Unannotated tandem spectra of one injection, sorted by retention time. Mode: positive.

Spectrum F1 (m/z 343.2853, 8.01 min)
strong (>30%): 184.071 264.268
medium (5-30%): 124.997 265.271 86.097 185.075
weak (<5%): 98.985 256.269 95.084 109.089 104.107 97.083 270.081

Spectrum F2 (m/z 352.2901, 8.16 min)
strong (>30%): 184.072 264.266
medium (5-30%): 124.997 265.271 185.074
weak (<5%): 86.095 256.265 236.235

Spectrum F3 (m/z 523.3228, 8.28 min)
strong (>30%): 523.323
medium (5-30%): 184.072 521.307 467.263
weak (<5%): 104.105 468.263 465.243 124.998 185.075 393.188 258.105 109.102 327.162 121.098

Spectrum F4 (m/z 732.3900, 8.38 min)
strong (>30%): 184.072
medium (5-30%): 313.273 402.111 160.041 287.047 186.054 144.043 185.076
weak (<5%): 403.113 314.275 243.076 317.111

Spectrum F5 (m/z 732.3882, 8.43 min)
strong (>30%): 184.072
medium (5-30%): 402.112 160.041 313.272 287.047 186.054 144.043 185.075
weak (<5%): 403.113 317.112 555.343 243.076

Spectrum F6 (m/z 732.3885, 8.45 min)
strong (>30%): 402.110 184.072 160.041 313.272 186.054 287.048 144.043
medium (5-30%): 555.342 403.113 317.112 243.076 314.277 384.100 556.345

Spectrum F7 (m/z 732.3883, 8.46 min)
strong (>30%): 402.111 160.042 313.272 186.054 144.043 184.072 287.047
medium (5-30%): 555.342 403.113 317.112 243.076 384.100 314.276 114.036

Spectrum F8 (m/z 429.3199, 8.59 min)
strong (>30%): 169.048 141.053 184.073
medium (5-30%): 165.089 167.034 170.052 181.032 189.006 187.058 97.065 113.055 185.008 125.022 152.015

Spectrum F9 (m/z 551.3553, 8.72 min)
strong (>30%): 551.352
medium (5-30%): 549.343 165.093 495.285
weak (<5%): 496.301 493.281 376.396 166.093 237.123 493.997 177.134 509.282

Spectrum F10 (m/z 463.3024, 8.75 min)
strong (>30%): 463.303
medium (5-30%): 351.178 184.070 407.233 265.119 165.133 439.841

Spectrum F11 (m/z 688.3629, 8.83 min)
strong (>30%): 184.072 160.041
medium (5-30%): 291.096 213.066 372.100 418.105 450.122 217.062 400.091 202.051 356.114 203.083 114.038 124.999

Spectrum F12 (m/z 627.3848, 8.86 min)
strong (>30%): 627.380
medium (5-30%): 295.082 221.080 267.085 175.070 223.097 285.094 624.031 203.067 233.075 625.369 571.316 265.072 277.140

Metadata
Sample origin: Homo sapiens
Mass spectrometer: maXis
Sample: material: plasma
Data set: S aureus infection biomarkers
